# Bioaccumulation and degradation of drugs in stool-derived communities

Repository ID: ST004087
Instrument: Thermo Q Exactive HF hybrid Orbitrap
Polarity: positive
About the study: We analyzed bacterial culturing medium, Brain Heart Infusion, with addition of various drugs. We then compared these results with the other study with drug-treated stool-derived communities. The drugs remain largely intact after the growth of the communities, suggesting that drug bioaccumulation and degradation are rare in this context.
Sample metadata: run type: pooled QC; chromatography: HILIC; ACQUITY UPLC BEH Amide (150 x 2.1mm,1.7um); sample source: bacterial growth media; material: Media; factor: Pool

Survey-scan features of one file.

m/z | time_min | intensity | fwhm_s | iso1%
187.1132 | 2.56 | 4.1e5 | 2 | -
597.2888 | 2.56 | 3.6e5 | 2 | -
375.1875 | 2.56 | 3.3e5 | 2 | -
115.7210 | 2.56 | 3.2e5 | 2 | -
604.2978 | 2.57 | 4.6e6 | 2 | 33
69.0340 | 2.57 | 3.2e6 | 3 | -
354.0773 | 2.57 | 2.9e6 | 2 | -
247.0803 | 2.57 | 2.8e6 | 4 | -
325.0385 | 2.57 | 2.5e6 | 2 | -
205.0684 | 2.57 | 2.2e6 | 2 | -
101.0601 | 2.57 | 2.2e6 | 3 | -
100.0760 | 2.57 | 2.0e6 | 4 | -
303.0565 | 2.57 | 2.0e6 | 2 | -
227.1026 | 2.57 | 1.9e6 | 3 | -
199.1078 | 2.57 | 1.8e6 | 3 | -
530.2337 | 2.57 | 1.5e6 | 3 | 28
167.0815 | 2.57 | 1.5e6 | 3 | -
501.2193 | 2.57 | 1.3e6 | 3 | -
84.0812 | 2.57 | 1.2e6 | 3 | -
358.1610 | 2.57 | 1.2e6 | 3 | -
514.2873 | 2.57 | 1.0e6 | 3 | -
360.2130 | 2.57 | 9.7e5 | 3 | -
272.1606 | 2.57 | 9.7e5 | 3 | -
245.1497 | 2.57 | 8.6e5 | 4 | -
231.0976 | 2.57 | 8.0e5 | 2 | -
334.1974 | 2.57 | 7.7e5 | 6 | -
445.1929 | 2.57 | 7.3e5 | 4 | -
372.1768 | 2.57 | 7.1e5 | 3 | -
105.0679 | 2.57 | 6.8e5 | 2 | -
153.0659 | 2.57 | 6.4e5 | 3 | -
593.2543 | 2.57 | 6.2e5 | 3 | -
243.0776 | 2.57 | 6.1e5 | 4 | -
523.2006 | 2.57 | 5.8e5 | 2 | -
68.0500 | 2.57 | 5.7e5 | 3 | -
429.1982 | 2.57 | 5.5e5 | 3 | -
126.0220 | 2.57 | 5.4e5 | 2 | -
382.1952 | 2.57 | 4.9e5 | 3 | -
80.0499 | 2.57 | 4.8e5 | 3 | -
358.1974 | 2.57 | 4.4e5 | 4 | -
536.2693 | 2.57 | 4.2e5 | 4 | -
318.1485 | 2.57 | 4.1e5 | 3 | -
197.0534 | 2.57 | 4.1e5 | 2 | -
546.2591 | 2.57 | 3.8e5 | 3 | -
344.1453 | 2.57 | 3.8e5 | 2 | -
328.1502 | 2.57 | 3.5e5 | 2 | -
440.1015 | 2.57 | 3.1e5 | 2 | -
286.1762 | 2.57 | 4.6e6 | 3 | 16
316.1367 | 2.57 | 2.1e6 | 3 | -
433.2424 | 2.57 | 2.0e6 | 4 | -
371.2290 | 2.57 | 1.9e6 | 3 | 18
277.0897 | 2.57 | 1.3e6 | 2 | -
571.2726 | 2.57 | 9.1e5 | 2 | -
628.3292 | 2.57 | 8.9e5 | 2 | -
326.1823 | 2.57 | 8.0e5 | 3 | -
431.1887 | 2.57 | 8.0e5 | 2 | -
138.0527 | 2.57 | 7.8e5 | 2 | -
518.2461 | 2.57 | 7.0e5 | 2 | -
326.1692 | 2.57 | 6.0e5 | 4 | -
477.2381 | 2.57 | 5.9e5 | 3 | -
383.2290 | 2.57 | 4.7e5 | 2 | -
244.0930 | 2.57 | 4.6e5 | 5 | -
575.3169 | 2.57 | 4.2e5 | 2 | -
356.1795 | 2.57 | 3.5e5 | 4 | -
338.1692 | 2.57 | 3.5e5 | 4 | -
212.0918 | 2.57 | 3.3e5 | 4 | -
225.0983 | 2.58 | 3.4e6 | 3 | 15
312.1531 | 2.58 | 2.4e6 | 2 | -
229.1184 | 2.58 | 1.9e6 | 3 | -
274.0912 | 2.58 | 1.7e6 | 2 | -
327.1164 | 2.58 | 1.5e6 | 2 | -
365.1800 | 2.58 | 1.2e6 | 3 | -
379.1956 | 2.58 | 9.9e5 | 2 | -
553.3347 | 2.58 | 8.5e5 | 3 | -
381.2110 | 2.58 | 7.9e5 | 2 | -
499.2201 | 2.58 | 6.8e5 | 2 | -
405.2123 | 2.58 | 4.3e5 | 3 | -
273.0882 | 2.58 | 3.8e5 | 3 | -
647.3875 | 2.58 | 3.5e5 | 2 | -
387.2239 | 2.59 | 4.6e6 | 3 | 17
373.2811 | 2.59 | 4.4e6 | 2 | 20
356.1453 | 2.59 | 2.6e6 | 2 | 17
282.1425 | 2.59 | 2.0e6 | 8 | -
325.1484 | 2.59 | 1.8e6 | 2 | -
329.1819 | 2.59 | 1.4e6 | 6 | 19
607.3061 | 2.59 | 1.3e6 | 2 | -
354.1645 | 2.59 | 1.1e6 | 3 | -
557.8186 | 2.59 | 1.1e6 | 2 | 61
330.1299 | 2.59 | 1.0e6 | 2 | -
463.2173 | 2.59 | 9.1e5 | 2 | -
359.2290 | 2.59 | 8.5e5 | 3 | -
378.1274 | 2.59 | 8.4e5 | 2 | -
275.1007 | 2.59 | 8.2e5 | 1 | -
510.2327 | 2.59 | 8.0e5 | 3 | -
369.1384 | 2.59 | 7.3e5 | 2 | -
368.1797 | 2.59 | 6.9e5 | 3 | -
198.0974 | 2.59 | 6.1e5 | 2 | -
324.1549 | 2.59 | 5.8e5 | 3 | -
462.2330 | 2.59 | 4.4e5 | 2 | -
281.1134 | 2.59 | 4.3e5 | 2 | -
273.1447 | 2.59 | 3.5e5 | 7 | -
395.1906 | 2.59 | 3.4e5 | 5 | -
383.1910 | 2.59 | 3.1e5 | 4 | -
252.1092 | 2.60 | 4.3e6 | 4 | -
144.1020 | 2.60 | 3.5e6 | 3 | -
706.3747 | 2.60 | 3.3e6 | 2 | 37
253.1185 | 2.60 | 3.1e6 | 2 | -
690.3437 | 2.60 | 2.7e6 | 2 | 27
207.0799 | 2.60 | 2.6e6 | 3 | -
728.3050 | 2.60 | 2.6e6 | 3 | 35
346.1975 | 2.60 | 2.4e6 | 3 | -
281.0744 | 2.60 | 1.8e6 | 2 | -
295.1289 | 2.60 | 1.6e6 | 2 | -
118.0654 | 2.60 | 1.5e6 | 6 | -
310.1761 | 2.60 | 1.3e6 | 3 | -
148.0969 | 2.60 | 1.2e6 | 4 | -
342.1639 | 2.60 | 1.0e6 | 3 | -
479.2979 | 2.60 | 9.0e5 | 2 | -
276.1442 | 2.60 | 8.9e5 | 4 | -
330.1662 | 2.60 | 8.7e5 | 2 | -
291.1551 | 2.60 | 8.1e5 | 4 | -
111.5895 | 2.60 | 8.0e5 | 3 | -
472.2050 | 2.60 | 7.1e5 | 2 | -
430.2663 | 2.60 | 7.0e5 | 2 | -
452.2483 | 2.60 | 6.8e5 | 2 | -
470.3339 | 2.60 | 6.7e5 | 4 | -
447.2600 | 2.60 | 6.4e5 | 2 | 52
561.2859 | 2.60 | 6.1e5 | 3 | -
174.0874 | 2.60 | 5.4e5 | 6 | -
144.0656 | 2.60 | 5.2e5 | 5 | -
353.1800 | 2.60 | 4.7e5 | 3 | -
160.0969 | 2.60 | 4.7e5 | 4 | -
677.3981 | 2.60 | 4.4e5 | 2 | -
367.1954 | 2.60 | 4.4e5 | 2 | -
493.2387 | 2.60 | 4.4e5 | 3 | -
329.2185 | 2.60 | 4.0e5 | 3 | -
173.1285 | 2.60 | 3.9e5 | 7 | -
425.2154 | 2.60 | 3.8e5 | 2 | -
139.0979 | 2.60 | 3.7e5 | 3 | -
422.2139 | 2.60 | 3.7e5 | 2 | -
347.1561 | 2.60 | 3.6e5 | 2 | -
413.2029 | 2.60 | 3.5e5 | 2 | -
180.0866 | 2.60 | 3.5e5 | 4 | -
208.1810 | 2.60 | 3.4e5 | 2 | -
668.3617 | 2.60 | 4.1e6 | 3 | 35
585.3244 | 2.60 | 3.7e6 | 3 | 30
320.1816 | 2.60 | 3.4e6 | 4 | -
134.0813 | 2.60 | 3.0e6 | 2 | -
488.2510 | 2.60 | 2.7e6 | 3 | 37
251.1062 | 2.60 | 2.0e6 | 3 | -
664.3278 | 2.60 | 1.6e6 | 2 | 29
345.2133 | 2.60 | 1.6e6 | 5 | -
471.1890 | 2.60 | 1.3e6 | 2 | -
102.0553 | 2.60 | 1.2e6 | 2 | -
776.3468 | 2.60 | 1.1e6 | 2 | 43
366.1648 | 2.60 | 7.0e5 | 3 | -
429.2343 | 2.60 | 6.1e5 | 2 | -
395.2030 | 2.60 | 6.0e5 | 3 | -
542.2457 | 2.60 | 5.8e5 | 2 | -
375.2241 | 2.60 | 5.1e5 | 5 | -
229.1295 | 2.60 | 4.8e5 | 2 | -
401.2393 | 2.60 | 4.7e5 | 5 | -
293.1133 | 2.60 | 4.4e5 | 2 | -
365.1924 | 2.60 | 4.1e5 | 3 | -
227.1391 | 2.60 | 4.0e5 | 3 | -
557.3297 | 2.60 | 3.6e5 | 2 | -
286.1399 | 2.60 | 3.4e5 | 3 | -
88.0761 | 2.60 | 3.3e5 | 5 | -
437.2148 | 2.61 | 4.5e6 | 2 | 18
294.1449 | 2.61 | 3.7e6 | 2 | 13
129.1024 | 2.61 | 2.7e6 | 2 | -
197.0895 | 2.61 | 2.2e6 | 2 | -
454.2663 | 2.61 | 2.0e6 | 2 | 27
391.1975 | 2.61 | 1.2e6 | 2 | -
148.0427 | 2.61 | 1.1e6 | 2 | -
400.2190 | 2.61 | 9.4e5 | 7 | -
337.1608 | 2.61 | 8.4e5 | 2 | -
368.2296 | 2.61 | 8.0e5 | 4 | -
298.1377 | 2.61 | 5.9e5 | 5 | -
157.0972 | 2.61 | 5.8e5 | 3 | -
184.0718 | 2.61 | 4.7e5 | 2 | -
417.2344 | 2.61 | 4.6e5 | 8 | -
527.3187 | 2.61 | 4.6e5 | 3 | -
417.1917 | 2.61 | 4.3e5 | 2 | -
446.2611 | 2.61 | 4.3e5 | 3 | -
497.2540 | 2.61 | 4.2e5 | 2 | -
284.1606 | 2.61 | 3.5e5 | 3 | -
127.0503 | 2.61 | 2.6e6 | 2 | -
387.2714 | 2.61 | 2.2e6 | 2 | 21
401.2873 | 2.61 | 2.1e6 | 4 | 20
603.3136 | 2.61 | 2.0e6 | 4 | 41
304.1867 | 2.61 | 1.8e6 | 2 | -
578.2492 | 2.61 | 1.4e6 | 2 | -
302.1712 | 2.61 | 1.3e6 | 3 | -
190.1074 | 2.61 | 1.2e6 | 4 | -
594.3245 | 2.61 | 8.5e5 | 2 | -
366.1775 | 2.61 | 8.3e5 | 2 | -
471.2564 | 2.61 | 5.8e5 | 3 | -
240.1342 | 2.61 | 5.3e5 | 2 | -
210.0761 | 2.61 | 4.7e5 | 2 | -
435.2452 | 2.61 | 4.3e5 | 2 | -
399.2239 | 2.61 | 4.1e5 | 2 | -
310.1398 | 2.61 | 4.0e5 | 6 | -
435.2718 | 2.61 | 3.9e5 | 5 | -
471.2198 | 2.61 | 3.8e5 | 2 | -
169.0972 | 2.62 | 4.3e6 | 2 | -
283.1270 | 2.62 | 3.4e6 | 4 | 12
312.1111 | 2.62 | 2.2e6 | 4 | 12
258.1449 | 2.62 | 2.1e6 | 2 | -
351.1763 | 2.62 | 2.1e6 | 4 | 16
385.2195 | 2.62 | 2.1e6 | 2 | -
407.2288 | 2.62 | 1.7e6 | 3 | 33
763.9136 | 2.62 | 1.5e6 | 3 | 76
373.2082 | 2.62 | 1.2e6 | 5 | -
213.1234 | 2.62 | 1.1e6 | 5 | -
336.1587 | 2.62 | 1.1e6 | 2 | -
355.1978 | 2.62 | 1.0e6 | 2 | -
285.1445 | 2.62 | 8.6e5 | 4 | -
632.3224 | 2.62 | 8.4e5 | 2 | -
152.0706 | 2.62 | 8.3e5 | 2 | -
413.2395 | 2.62 | 8.3e5 | 4 | -
112.0997 | 2.62 | 8.1e5 | 2 | -
409.1820 | 2.62 | 8.1e5 | 2 | -
447.2444 | 2.62 | 7.9e5 | 2 | -
65.2854 | 2.62 | 7.0e5 | 3 | -
776.4255 | 2.62 | 6.9e5 | 2 | 89
520.2976 | 2.62 | 6.6e5 | 2 | -
256.1292 | 2.62 | 5.9e5 | 2 | -
521.2819 | 2.62 | 5.7e5 | 2 | -
65.2865 | 2.62 | 5.7e5 | 2 | -
314.1349 | 2.62 | 5.7e5 | 3 | -
568.2724 | 2.62 | 5.2e5 | 2 | -
821.3857 | 2.62 | 5.1e5 | 2 | -
513.3030 | 2.62 | 4.9e5 | 2 | -
122.0813 | 2.62 | 4.7e5 | 2 | -
785.4400 | 2.62 | 4.7e5 | 2 | -
288.1190 | 2.62 | 4.6e5 | 2 | -
272.1243 | 2.62 | 3.5e5 | 3 | -
501.2929 | 2.62 | 3.2e5 | 2 | -
856.4416 | 2.63 | 3.5e6 | 2 | 47
247.1403 | 2.63 | 2.3e6 | 2 | -
506.2985 | 2.63 | 1.2e6 | 3 | 29
761.4370 | 2.63 | 8.8e5 | 3 | 76
878.4228 | 2.63 | 8.7e5 | 2 | -
272.1352 | 2.63 | 4.5e5 | 3 | -
376.1538 | 2.63 | 4.3e5 | 3 | -
356.1927 | 2.63 | 3.7e5 | 2 | -
883.4909 | 2.63 | 3.7e5 | 4 | -
290.1711 | 2.64 | 3.9e6 | 5 | 12
303.1453 | 2.64 | 3.7e6 | 2 | -
279.1374 | 2.64 | 3.4e6 | 2 | -
277.0853 | 2.64 | 3.1e6 | 2 | -
578.2850 | 2.64 | 2.4e6 | 2 | 27
518.2458 | 2.64 | 1.1e6 | 2 | -
408.1981 | 2.64 | 8.2e5 | 3 | -
265.1218 | 2.64 | 6.0e5 | 2 | -
321.1851 | 2.64 | 5.7e5 | 6 | -
329.1457 | 2.64 | 5.3e5 | 7 | -
342.1552 | 2.64 | 5.1e5 | 2 | -
600.2675 | 2.64 | 5.1e5 | 2 | -
484.3246 | 2.64 | 4.7e5 | 6 | -
289.1872 | 2.64 | 4.3e5 | 2 | -
331.1611 | 2.64 | 3.9e5 | 2 | -
288.1663 | 2.64 | 3.7e5 | 2 | -
498.2925 | 2.64 | 3.6e5 | 2 | -
314.1820 | 2.64 | 3.1e5 | 2 | -
351.1652 | 2.64 | 3.0e5 | 5 | -
280.0906 | 2.64 | 1.2e6 | 2 | -
393.2495 | 2.64 | 7.1e5 | 2 | -
403.2187 | 2.64 | 5.8e5 | 9 | -
517.2618 | 2.64 | 5.5e5 | 2 | -
280.1297 | 2.64 | 4.7e5 | 2 | -
848.9294 | 2.64 | 4.2e5 | 3 | -
241.0819 | 2.64 | 3.7e5 | 2 | -
220.1312 | 2.64 | 3.6e5 | 3 | -
444.2090 | 2.64 | 3.6e5 | 4 | -
228.0979 | 2.64 | 3.5e5 | 4 | -
352.1518 | 2.64 | 3.4e5 | 2 | -
355.1614 | 2.64 | 3.3e5 | 2 | -
171.1129 | 2.64 | 3.1e5 | 10 | -
357.2133 | 2.65 | 4.8e6 | 3 | 19
239.1026 | 2.65 | 3.3e6 | 4 | 12
237.0904 | 2.65 | 3.1e6 | 2 | -
276.1555 | 2.65 | 3.1e6 | 5 | 17
366.2137 | 2.65 | 2.7e6 | 3 | -
504.2462 | 2.65 | 1.8e6 | 3 | 24
337.6792 | 2.65 | 1.8e6 | 3 | 39
84.0812 | 2.65 | 1.2e6 | 4 | -
433.1931 | 2.65 | 9.3e5 | 2 | -
310.1674 | 2.65 | 9.2e5 | 6 | 47
239.1502 | 2.65 | 8.7e5 | 4 | -
259.1289 | 2.65 | 8.1e5 | 4 | -
216.0979 | 2.65 | 6.8e5 | 4 | -
171.0765 | 2.65 | 6.8e5 | 3 | -
341.1821 | 2.65 | 6.5e5 | 4 | -
519.3140 | 2.65 | 5.5e5 | 2 | -
272.1715 | 2.65 | 5.2e5 | 2 | -
65.0394 | 2.65 | 4.9e5 | 2 | -
466.2069 | 2.65 | 4.4e5 | 3 | -
276.1189 | 2.65 | 4.4e5 | 2 | -
340.1983 | 2.65 | 4.1e5 | 2 | -
712.3071 | 2.65 | 4.0e5 | 2 | -
114.1028 | 2.65 | 3.7e5 | 4 | -
65.0405 | 2.65 | 3.6e5 | 3 | -
107.0611 | 2.65 | 3.5e5 | 2 | -
507.2122 | 2.65 | 3.3e5 | 2 | -
168.5850 | 2.65 | 3.3e5 | 2 | -
440.2506 | 2.65 | 4.3e6 | 2 | 19
130.0864 | 2.65 | 3.0e6 | 2 | -
112.0760 | 2.65 | 2.3e6 | 2 | -
619.3279 | 2.65 | 1.8e6 | 5 | 35
158.0812 | 2.65 | 1.8e6 | 2 | -
347.1563 | 2.65 | 1.7e6 | 2 | -
528.2658 | 2.65 | 1.6e6 | 2 | 33
130.0500 | 2.65 | 1.5e6 | 6 | -
436.2165 | 2.65 | 1.5e6 | 6 | -
391.2303 | 2.65 | 1.2e6 | 2 | -
559.3206 | 2.65 | 1.2e6 | 2 | -
198.0737 | 2.65 | 1.1e6 | 2 | -
194.1652 | 2.65 | 1.1e6 | 2 | -
447.2275 | 2.65 | 1.1e6 | 2 | -
350.1381 | 2.65 | 9.7e5 | 2 | -
74.9268 | 2.65 | 7.7e5 | 3 | -
104.5818 | 2.65 | 7.0e5 | 4 | -
201.1235 | 2.65 | 6.9e5 | 8 | -
445.2293 | 2.65 | 6.3e5 | 3 | -
114.0664 | 2.65 | 6.0e5 | 4 | -
147.0765 | 2.65 | 6.0e5 | 3 | -
315.1553 | 2.65 | 5.9e5 | 3 | -
300.1666 | 2.65 | 5.7e5 | 2 | -
234.1449 | 2.65 | 5.7e5 | 2 | -
547.2510 | 2.65 | 5.2e5 | 2 | -
227.1010 | 2.65 | 5.1e5 | 3 | -
805.4203 | 2.65 | 5.1e5 | 2 | -
318.1298 | 2.65 | 4.8e5 | 2 | -
265.0586 | 2.65 | 4.2e5 | 2 | -
74.9282 | 2.65 | 3.5e5 | 2 | -
220.1180 | 2.65 | 3.1e5 | 3 | -
331.1977 | 2.66 | 3.4e6 | 2 | 12
359.2655 | 2.66 | 3.2e6 | 3 | 17
133.0740 | 2.66 | 1.6e6 | 2 | -
458.2611 | 2.66 | 1.1e6 | 4 | -
254.1864 | 2.66 | 8.2e5 | 3 | -
342.2139 | 2.66 | 7.1e5 | 3 | -
852.4972 | 2.66 | 5.3e5 | 2 | 69
402.2349 | 2.66 | 5.2e5 | 3 | -
129.0548 | 2.66 | 5.1e5 | 2 | -
215.1026 | 2.66 | 4.9e5 | 8 | -
773.4297 | 2.66 | 4.3e5 | 2 | -
464.2143 | 2.66 | 4.0e5 | 2 | -
474.2559 | 2.66 | 3.9e5 | 6 | -
267.1090 | 2.67 | 4.4e6 | 2 | 15
198.0875 | 2.67 | 3.6e6 | 2 | -
264.1015 | 2.67 | 1.4e6 | 2 | -
366.1640 | 2.67 | 1.3e6 | 2 | -
128.0708 | 2.67 | 1.1e6 | 9 | -
401.2033 | 2.67 | 1.0e6 | 3 | -
164.0919 | 2.67 | 8.3e5 | 4 | -
374.1382 | 2.67 | 8.3e5 | 3 | -
433.2293 | 2.67 | 6.3e5 | 5 | -
182.9852 | 2.67 | 6.2e5 | 18 | -
531.2777 | 2.67 | 6.2e5 | 3 | -
254.1114 | 2.67 | 5.7e5 | 2 | -
500.2717 | 2.67 | 5.7e5 | 4 | -
131.0817 | 2.67 | 5.2e5 | 2 | -
407.2655 | 2.67 | 4.8e5 | 4 | -
423.2347 | 2.67 | 4.7e5 | 4 | -
255.1453 | 2.67 | 4.3e5 | 2 | -
412.2190 | 2.67 | 4.3e5 | 2 | -
388.2192 | 2.67 | 4.1e5 | 4 | -
110.0603 | 2.67 | 4.1e5 | 3 | -
615.3357 | 2.67 | 3.5e5 | 3 | -
478.2509 | 2.67 | 3.5e5 | 4 | -
90.2952 | 2.67 | 3.3e5 | 2 | -
86.0444 | 2.67 | 3.3e5 | 2 | -
575.2827 | 2.67 | 3.5e6 | 4 | -
527.2465 | 2.67 | 2.2e6 | 2 | -
279.1011 | 2.67 | 1.9e6 | 2 | -
281.1134 | 2.67 | 1.9e6 | 2 | -
465.2826 | 2.67 | 1.3e6 | 3 | -
562.2543 | 2.67 | 1.3e6 | 2 | 26
262.1286 | 2.67 | 1.3e6 | 5 | -
230.1138 | 2.67 | 1.3e6 | 2 | -
488.2722 | 2.67 | 7.6e5 | 4 | -
314.1711 | 2.67 | 7.1e5 | 3 | -
266.1865 | 2.67 | 6.2e5 | 2 | -
195.1130 | 2.67 | 6.0e5 | 2 | -
275.1239 | 2.67 | 5.8e5 | 2 | -
458.3089 | 2.67 | 4.8e5 | 8 | -
266.1600 | 2.67 | 4.4e5 | 2 | -
498.3403 | 2.67 | 4.2e5 | 2 | -
687.3562 | 2.67 | 3.8e5 | 2 | -
244.1294 | 2.68 | 3.8e6 | 4 | 10
306.1660 | 2.68 | 3.4e6 | 3 | 12
373.2810 | 2.68 | 2.8e6 | 4 | 19
157.0609 | 2.68 | 9.9e5 | 4 | -
546.2768 | 2.68 | 9.6e5 | 2 | -
133.0609 | 2.68 | 7.7e5 | 2 | -
325.1492 | 2.68 | 7.2e5 | 3 | -
589.3196 | 2.68 | 6.9e5 | 3 | -
340.1497 | 2.68 | 5.6e5 | 5 | -
